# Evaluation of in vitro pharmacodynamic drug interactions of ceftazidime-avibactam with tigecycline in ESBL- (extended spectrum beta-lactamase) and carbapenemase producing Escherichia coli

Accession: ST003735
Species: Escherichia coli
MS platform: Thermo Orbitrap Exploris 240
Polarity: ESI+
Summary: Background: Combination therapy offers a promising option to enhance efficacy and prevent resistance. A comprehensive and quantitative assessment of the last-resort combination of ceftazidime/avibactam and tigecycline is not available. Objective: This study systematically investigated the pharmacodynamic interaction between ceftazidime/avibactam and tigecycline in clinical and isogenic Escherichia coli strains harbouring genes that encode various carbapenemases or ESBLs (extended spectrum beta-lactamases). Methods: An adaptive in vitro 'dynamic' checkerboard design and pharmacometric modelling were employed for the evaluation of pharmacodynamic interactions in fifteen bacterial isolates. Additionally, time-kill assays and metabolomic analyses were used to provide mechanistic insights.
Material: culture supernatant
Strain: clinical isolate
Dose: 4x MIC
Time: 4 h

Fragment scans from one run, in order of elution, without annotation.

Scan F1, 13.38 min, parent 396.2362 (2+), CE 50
mass=84.045;height=9 / mass=84.081;height=100 / mass=88.138;height=6 / mass=120.081;height=10
mass=129.102;height=7 / mass=170.625;height=5 / mass=228.409;height=98 / mass=228.441;height=16
mass=231.149;height=6 / mass=244.165;height=9 / mass=318.216;height=7 / mass=447.258;height=5
mass=553.611;height=5

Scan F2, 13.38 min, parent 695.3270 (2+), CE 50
mass=171.076;height=17 / mass=179.911;height=8 / mass=186.047;height=7 / mass=227.004;height=7
mass=228.394;height=15 / mass=228.425;height=100 / mass=444.918;height=7 / mass=523.127;height=8
mass=582.302;height=23 / mass=582.795;height=12 / mass=610.261;height=9 / mass=695.331;height=71
mass=877.390;height=15 / mass=950.473;height=15

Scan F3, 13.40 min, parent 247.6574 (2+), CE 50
mass=56.050;height=10 / mass=70.065;height=92 / mass=72.080;height=9 / mass=73.353;height=8
mass=74.060;height=37 / mass=84.081;height=100 / mass=110.071;height=22 / mass=116.071;height=11
mass=129.102;height=29 / mass=130.086;height=33 / mass=147.113;height=24 / mass=154.668;height=9
mass=156.077;height=23 / mass=228.398;height=18 / mass=228.428;height=32 / mass=242.592;height=8
mass=308.297;height=8 / mass=312.769;height=9

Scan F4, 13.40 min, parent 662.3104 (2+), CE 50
mass=187.108;height=24 / mass=206.884;height=21 / mass=228.423;height=100 / mass=284.473;height=16
mass=426.533;height=23 / mass=505.251;height=26 / mass=1167.646;height=25

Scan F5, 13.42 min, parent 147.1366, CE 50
mass=56.049;height=2 / mass=84.081;height=100 / mass=130.086;height=20

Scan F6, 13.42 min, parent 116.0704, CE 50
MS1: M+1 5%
mass=70.065;height=100 / mass=116.070;height=22

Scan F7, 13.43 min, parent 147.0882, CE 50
mass=84.081;height=100 / mass=130.086;height=18

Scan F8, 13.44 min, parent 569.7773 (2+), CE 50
mass=127.087;height=10 / mass=155.082;height=11 / mass=171.076;height=14 / mass=179.621;height=7
mass=228.411;height=100 / mass=339.480;height=7 / mass=372.227;height=15 / mass=505.758;height=8
mass=572.204;height=8 / mass=598.044;height=9 / mass=601.423;height=8

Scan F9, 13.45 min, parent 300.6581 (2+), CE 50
mass=70.065;height=31 / mass=71.899;height=9 / mass=77.352;height=11 / mass=82.871;height=9
mass=84.044;height=42 / mass=84.081;height=28 / mass=102.055;height=12 / mass=108.503;height=10
mass=129.102;height=24 / mass=132.656;height=10 / mass=186.541;height=11 / mass=228.417;height=100

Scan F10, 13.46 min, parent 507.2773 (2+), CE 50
mass=112.087;height=16 / mass=115.087;height=12 / mass=143.081;height=16 / mass=143.118;height=51
mass=171.077;height=13 / mass=197.103;height=7 / mass=228.417;height=100 / mass=300.121;height=6
mass=344.020;height=5 / mass=413.711;height=24 / mass=414.213;height=6 / mass=420.226;height=7
mass=422.229;height=18 / mass=422.727;height=6 / mass=507.276;height=36 / mass=713.371;height=12
mass=826.413;height=27 / mass=827.423;height=7

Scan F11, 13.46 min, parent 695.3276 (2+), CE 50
mass=165.457;height=9 / mass=166.463;height=7 / mass=171.075;height=19 / mass=175.120;height=16
mass=228.424;height=36 / mass=243.492;height=9 / mass=270.679;height=8 / mass=390.705;height=11
mass=582.298;height=28 / mass=588.014;height=8 / mass=603.162;height=8 / mass=616.118;height=8
mass=616.810;height=9 / mass=695.329;height=100 / mass=849.392;height=9 / mass=877.372;height=11
mass=950.478;height=8

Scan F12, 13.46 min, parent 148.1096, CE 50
mass=56.049;height=3 / mass=84.044;height=4 / mass=84.081;height=30 / mass=85.084;height=100
mass=131.090;height=19

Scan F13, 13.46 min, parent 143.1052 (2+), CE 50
mass=55.054;height=39 / mass=57.070;height=17 / mass=65.060;height=23 / mass=70.065;height=100
mass=72.081;height=22 / mass=78.566;height=43 / mass=84.081;height=25 / mass=86.096;height=27
mass=92.563;height=64 / mass=98.060;height=15 / mass=98.096;height=17 / mass=106.561;height=45
mass=112.087;height=39 / mass=134.592;height=43 / mass=155.082;height=19 / mass=212.113;height=18
mass=228.407;height=19 / mass=228.429;height=19

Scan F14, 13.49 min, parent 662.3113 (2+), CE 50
mass=143.081;height=49 / mass=175.046;height=28 / mass=187.108;height=69 / mass=224.284;height=31
mass=228.402;height=100 / mass=228.434;height=88 / mass=505.253;height=33 / mass=1032.376;height=27

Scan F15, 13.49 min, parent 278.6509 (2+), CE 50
mass=60.056;height=21 / mass=70.065;height=100 / mass=71.049;height=13 / mass=112.086;height=18
mass=115.086;height=15 / mass=116.071;height=25 / mass=120.081;height=21 / mass=125.071;height=41
mass=153.066;height=72 / mass=158.093;height=17 / mass=175.119;height=17 / mass=195.077;height=41
mass=228.403;height=43 / mass=228.435;height=26 / mass=249.129;height=17 / mass=278.655;height=13
mass=294.116;height=15 / mass=303.179;height=26

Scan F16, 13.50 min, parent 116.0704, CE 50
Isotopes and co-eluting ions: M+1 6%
mass=70.065;height=100 / mass=116.070;height=22

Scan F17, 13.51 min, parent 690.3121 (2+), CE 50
mass=155.081;height=27 / mass=171.077;height=41 / mass=187.108;height=66 / mass=228.408;height=100
mass=228.440;height=44 / mass=234.722;height=22 / mass=448.205;height=34 / mass=454.234;height=27
mass=679.385;height=25 / mass=1199.457;height=25 / mass=1323.785;height=27

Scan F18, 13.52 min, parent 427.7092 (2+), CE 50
mass=95.061;height=11 / mass=118.361;height=8 / mass=127.087;height=13 / mass=155.045;height=13
mass=174.267;height=7 / mass=201.966;height=7 / mass=206.602;height=7 / mass=228.406;height=100
mass=228.438;height=26 / mass=243.925;height=8 / mass=372.221;height=9 / mass=483.190;height=8
mass=583.256;height=9 / mass=611.252;height=12

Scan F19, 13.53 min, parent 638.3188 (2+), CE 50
mass=143.082;height=14 / mass=171.078;height=13 / mass=228.401;height=100 / mass=228.433;height=90
mass=241.666;height=12 / mass=1090.525;height=24

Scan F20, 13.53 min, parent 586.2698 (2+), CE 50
mass=187.109;height=34 / mass=228.401;height=100 / mass=228.445;height=46 / mass=438.547;height=28
mass=522.927;height=25 / mass=549.395;height=28 / mass=706.893;height=29 / mass=957.444;height=26
mass=1107.650;height=26

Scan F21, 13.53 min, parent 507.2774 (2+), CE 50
mass=143.118;height=48 / mass=143.610;height=36 / mass=174.428;height=29 / mass=228.401;height=58
mass=228.432;height=100 / mass=231.052;height=28 / mass=237.441;height=32 / mass=413.713;height=52
mass=507.279;height=53 / mass=601.763;height=29 / mass=628.879;height=32 / mass=689.199;height=29

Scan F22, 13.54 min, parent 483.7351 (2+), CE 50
mass=201.833;height=29 / mass=228.400;height=99 / mass=228.433;height=100 / mass=513.252;height=31
mass=679.431;height=31 / mass=782.981;height=28

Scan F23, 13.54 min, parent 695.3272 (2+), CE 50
mass=171.077;height=18 / mass=228.417;height=100 / mass=268.126;height=15 / mass=281.305;height=16
mass=582.298;height=28 / mass=695.335;height=44 / mass=950.471;height=29 / mass=973.398;height=16

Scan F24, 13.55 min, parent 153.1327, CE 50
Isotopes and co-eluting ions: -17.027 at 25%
mass=58.598;height=8 / mass=89.097;height=100 / mass=108.197;height=7 / mass=136.107;height=14

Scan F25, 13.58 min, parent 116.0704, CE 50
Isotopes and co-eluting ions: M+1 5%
mass=70.065;height=100 / mass=116.070;height=22

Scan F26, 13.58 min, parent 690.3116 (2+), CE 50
mass=171.076;height=19 / mass=174.738;height=11 / mass=187.108;height=39 / mass=224.901;height=11
mass=228.417;height=100 / mass=246.857;height=11 / mass=357.178;height=19 / mass=454.233;height=12
mass=474.571;height=12 / mass=490.010;height=11 / mass=499.476;height=12 / mass=516.710;height=11
mass=545.062;height=11 / mass=728.338;height=15 / mass=798.341;height=16 / mass=926.397;height=16
mass=1133.529;height=13 / mass=1165.540;height=15

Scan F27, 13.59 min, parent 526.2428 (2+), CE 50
mass=110.071;height=37 / mass=130.342;height=18 / mass=189.087;height=50 / mass=192.528;height=20
mass=228.370;height=30 / mass=228.424;height=100 / mass=286.141;height=26 / mass=694.354;height=26
mass=766.349;height=31 / mass=767.349;height=26 / mass=943.733;height=20

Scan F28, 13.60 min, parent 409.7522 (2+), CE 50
mass=86.097;height=39 / mass=94.716;height=30 / mass=101.121;height=26 / mass=124.647;height=33
mass=129.102;height=100 / mass=130.087;height=36 / mass=140.070;height=40 / mass=203.104;height=66
mass=228.381;height=31 / mass=228.403;height=69 / mass=228.437;height=59 / mass=231.099;height=42
mass=319.523;height=29 / mass=588.425;height=34

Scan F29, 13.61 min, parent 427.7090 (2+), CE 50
mass=100.318;height=15 / mass=103.199;height=14 / mass=112.087;height=26 / mass=127.086;height=31
mass=129.102;height=24 / mass=130.087;height=18 / mass=155.045;height=42 / mass=172.072;height=16
mass=228.417;height=100 / mass=244.166;height=30 / mass=294.120;height=18 / mass=301.186;height=19
mass=311.145;height=29 / mass=372.228;height=21 / mass=386.180;height=17 / mass=411.212;height=28
mass=483.195;height=82 / mass=611.257;height=60

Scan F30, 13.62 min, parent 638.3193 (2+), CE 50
mass=228.399;height=49 / mass=228.430;height=100 / mass=259.252;height=17 / mass=1090.535;height=23

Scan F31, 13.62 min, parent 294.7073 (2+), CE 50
mass=62.608;height=11 / mass=72.081;height=82 / mass=84.080;height=100 / mass=86.096;height=66
mass=111.877;height=10 / mass=119.991;height=10 / mass=129.102;height=62 / mass=130.087;height=13
mass=228.407;height=62 / mass=228.438;height=24 / mass=303.034;height=10 / mass=480.308;height=13
mass=545.233;height=12

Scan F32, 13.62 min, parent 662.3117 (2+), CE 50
mass=138.739;height=16 / mass=154.766;height=15 / mass=187.108;height=20 / mass=188.105;height=17
mass=228.403;height=100 / mass=228.435;height=61 / mass=250.249;height=20 / mass=301.977;height=14
mass=868.438;height=18

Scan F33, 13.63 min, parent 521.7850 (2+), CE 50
mass=116.585;height=17 / mass=129.102;height=47 / mass=228.414;height=100 / mass=228.474;height=20
mass=556.765;height=20 / mass=596.846;height=16 / mass=626.101;height=18 / mass=1041.148;height=21

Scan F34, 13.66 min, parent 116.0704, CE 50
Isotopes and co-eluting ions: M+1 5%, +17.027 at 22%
mass=70.065;height=100 / mass=116.070;height=22

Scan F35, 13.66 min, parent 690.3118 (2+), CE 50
mass=143.082;height=35 / mass=187.107;height=72 / mass=228.401;height=100 / mass=228.433;height=97
mass=319.115;height=31 / mass=361.909;height=25 / mass=585.099;height=26 / mass=798.336;height=33
mass=926.407;height=32

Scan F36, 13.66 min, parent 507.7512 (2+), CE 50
mass=113.935;height=18 / mass=115.086;height=20 / mass=148.284;height=18 / mass=228.398;height=25
mass=228.429;height=100 / mass=557.284;height=34

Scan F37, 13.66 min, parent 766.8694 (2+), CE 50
mass=151.601;height=27 / mass=159.077;height=44 / mass=172.595;height=29 / mass=187.071;height=41
mass=220.618;height=33 / mass=228.401;height=100 / mass=228.434;height=98 / mass=283.990;height=30
mass=539.021;height=28 / mass=1090.510;height=77 / mass=1137.536;height=29

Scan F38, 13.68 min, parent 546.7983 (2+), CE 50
mass=127.074;height=14 / mass=127.087;height=51 / mass=129.102;height=25 / mass=155.082;height=17
mass=168.463;height=17 / mass=170.240;height=15 / mass=228.418;height=100 / mass=349.109;height=14
mass=546.797;height=27 / mass=674.093;height=18

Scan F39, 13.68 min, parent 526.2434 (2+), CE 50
mass=110.071;height=97 / mass=178.134;height=18 / mass=223.156;height=35 / mass=228.394;height=26
mass=228.424;height=100 / mass=251.150;height=24 / mass=430.492;height=13 / mass=571.896;height=14
mass=766.345;height=13 / mass=1047.532;height=14

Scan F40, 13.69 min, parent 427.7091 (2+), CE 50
mass=129.102;height=21 / mass=163.276;height=15 / mass=228.407;height=100 / mass=228.439;height=27
mass=244.165;height=15 / mass=250.077;height=13 / mass=311.147;height=16 / mass=359.124;height=14
mass=411.209;height=16 / mass=483.196;height=29 / mass=611.255;height=15

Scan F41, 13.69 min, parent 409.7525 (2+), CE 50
mass=85.981;height=7 / mass=122.895;height=7 / mass=129.102;height=30 / mass=140.070;height=12
mass=203.102;height=8 / mass=228.410;height=100 / mass=228.440;height=10 / mass=715.157;height=9
mass=794.200;height=7

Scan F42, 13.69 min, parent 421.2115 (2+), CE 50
mass=111.231;height=11 / mass=112.642;height=11 / mass=121.384;height=12 / mass=228.417;height=100
mass=299.367;height=13 / mass=372.198;height=14 / mass=639.324;height=16 / mass=651.054;height=11

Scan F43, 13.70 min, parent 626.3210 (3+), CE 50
mass=228.401;height=81 / mass=228.432;height=100 / mass=250.799;height=12 / mass=462.500;height=11
mass=1030.964;height=11 / mass=1491.467;height=12 / mass=1575.827;height=14 / mass=1844.137;height=12

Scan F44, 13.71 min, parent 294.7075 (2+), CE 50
mass=69.070;height=6 / mass=72.081;height=100 / mass=84.044;height=6 / mass=84.081;height=74
mass=86.096;height=56 / mass=94.533;height=6 / mass=96.204;height=6 / mass=129.102;height=63
mass=130.087;height=6 / mass=147.113;height=7 / mass=166.146;height=5 / mass=195.785;height=5
mass=228.406;height=11 / mass=228.436;height=11 / mass=231.517;height=5 / mass=275.208;height=7
mass=480.133;height=6 / mass=514.691;height=6

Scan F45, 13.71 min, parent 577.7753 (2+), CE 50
mass=129.102;height=30 / mass=167.411;height=22 / mass=228.410;height=100 / mass=341.305;height=27
mass=667.564;height=25 / mass=718.191;height=22 / mass=805.189;height=22

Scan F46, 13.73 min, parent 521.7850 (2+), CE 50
mass=117.295;height=15 / mass=129.102;height=21 / mass=140.893;height=14 / mass=173.475;height=14
mass=205.175;height=15 / mass=228.418;height=100 / mass=228.474;height=18 / mass=573.155;height=15
mass=614.818;height=14 / mass=644.696;height=14 / mass=725.143;height=16

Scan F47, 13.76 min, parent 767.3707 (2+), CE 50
mass=159.075;height=47 / mass=171.077;height=88 / mass=186.124;height=63 / mass=187.071;height=59
mass=203.933;height=50 / mass=228.399;height=78 / mass=228.428;height=88 / mass=1090.522;height=100
mass=1091.528;height=96

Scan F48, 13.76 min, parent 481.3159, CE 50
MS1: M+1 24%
mass=58.065;height=88 / mass=70.065;height=47 / mass=81.968;height=37 / mass=102.941;height=32
mass=168.068;height=38 / mass=225.127;height=100

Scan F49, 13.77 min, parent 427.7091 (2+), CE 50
mass=110.071;height=52 / mass=111.129;height=43 / mass=139.515;height=40 / mass=145.704;height=40
mass=167.372;height=46 / mass=186.894;height=46 / mass=228.417;height=100 / mass=231.001;height=49
mass=367.164;height=44 / mass=794.139;height=50

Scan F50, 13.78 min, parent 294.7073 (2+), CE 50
mass=69.070;height=5 / mass=72.081;height=100 / mass=74.060;height=5 / mass=84.044;height=2
mass=84.081;height=74 / mass=86.096;height=51 / mass=87.100;height=2 / mass=129.102;height=62
mass=130.086;height=5 / mass=131.524;height=2 / mass=147.113;height=6 / mass=185.165;height=9
mass=228.429;height=3 / mass=230.150;height=5 / mass=258.183;height=2 / mass=275.207;height=5
mass=376.255;height=4 / mass=489.338;height=3

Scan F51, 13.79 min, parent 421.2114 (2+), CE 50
mass=110.788;height=6 / mass=113.924;height=6 / mass=173.146;height=7 / mass=215.973;height=6
mass=228.417;height=100 / mass=582.530;height=6 / mass=634.548;height=7 / mass=692.253;height=6

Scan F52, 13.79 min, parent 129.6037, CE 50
mass=56.049;height=3 / mass=84.044;height=4 / mass=84.081;height=100

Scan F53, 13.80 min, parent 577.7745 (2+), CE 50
mass=127.086;height=40 / mass=129.101;height=30 / mass=171.077;height=88 / mass=217.502;height=35
mass=228.408;height=100 / mass=237.876;height=30 / mass=283.853;height=33 / mass=341.289;height=39
mass=388.220;height=67 / mass=421.496;height=39 / mass=498.781;height=31 / mass=896.840;height=34
mass=929.434;height=51 / mass=962.763;height=38

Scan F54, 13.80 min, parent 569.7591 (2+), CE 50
mass=217.298;height=7 / mass=228.411;height=100 / mass=382.048;height=8 / mass=418.202;height=8
mass=717.411;height=8

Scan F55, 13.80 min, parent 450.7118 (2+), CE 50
mass=95.666;height=22 / mass=95.738;height=28 / mass=97.604;height=26 / mass=102.055;height=26
mass=134.176;height=26 / mass=187.107;height=50 / mass=228.408;height=100 / mass=228.457;height=33
mass=714.306;height=34

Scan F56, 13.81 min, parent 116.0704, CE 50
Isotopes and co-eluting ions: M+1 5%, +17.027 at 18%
mass=70.065;height=100 / mass=116.070;height=24

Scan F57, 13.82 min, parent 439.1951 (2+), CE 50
mass=103.829;height=13 / mass=124.039;height=82 / mass=129.102;height=21 / mass=228.417;height=100
mass=349.970;height=13 / mass=646.380;height=16 / mass=667.158;height=12 / mass=673.328;height=34

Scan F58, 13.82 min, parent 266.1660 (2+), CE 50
mass=59.294;height=4 / mass=70.065;height=20 / mass=84.081;height=100 / mass=86.096;height=4
mass=110.071;height=24 / mass=116.752;height=4 / mass=129.103;height=4 / mass=134.664;height=3
mass=142.836;height=4 / mass=175.119;height=6 / mass=228.417;height=28 / mass=249.136;height=7
mass=290.147;height=10 / mass=300.627;height=4 / mass=324.147;height=3 / mass=403.229;height=9
mass=451.075;height=4

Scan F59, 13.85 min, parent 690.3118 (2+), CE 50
mass=143.081;height=29 / mass=169.108;height=15 / mass=171.076;height=31 / mass=172.320;height=19
mass=187.108;height=53 / mass=228.410;height=100 / mass=357.176;height=23 / mass=360.649;height=17
mass=454.228;height=36 / mass=798.330;height=21 / mass=926.404;height=17

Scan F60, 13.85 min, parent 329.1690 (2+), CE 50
mass=69.466;height=4 / mass=70.065;height=17 / mass=84.044;height=30 / mass=84.081;height=15
mass=102.055;height=6 / mass=124.947;height=5 / mass=129.102;height=16 / mass=228.409;height=100
mass=228.440;height=16 / mass=417.260;height=5
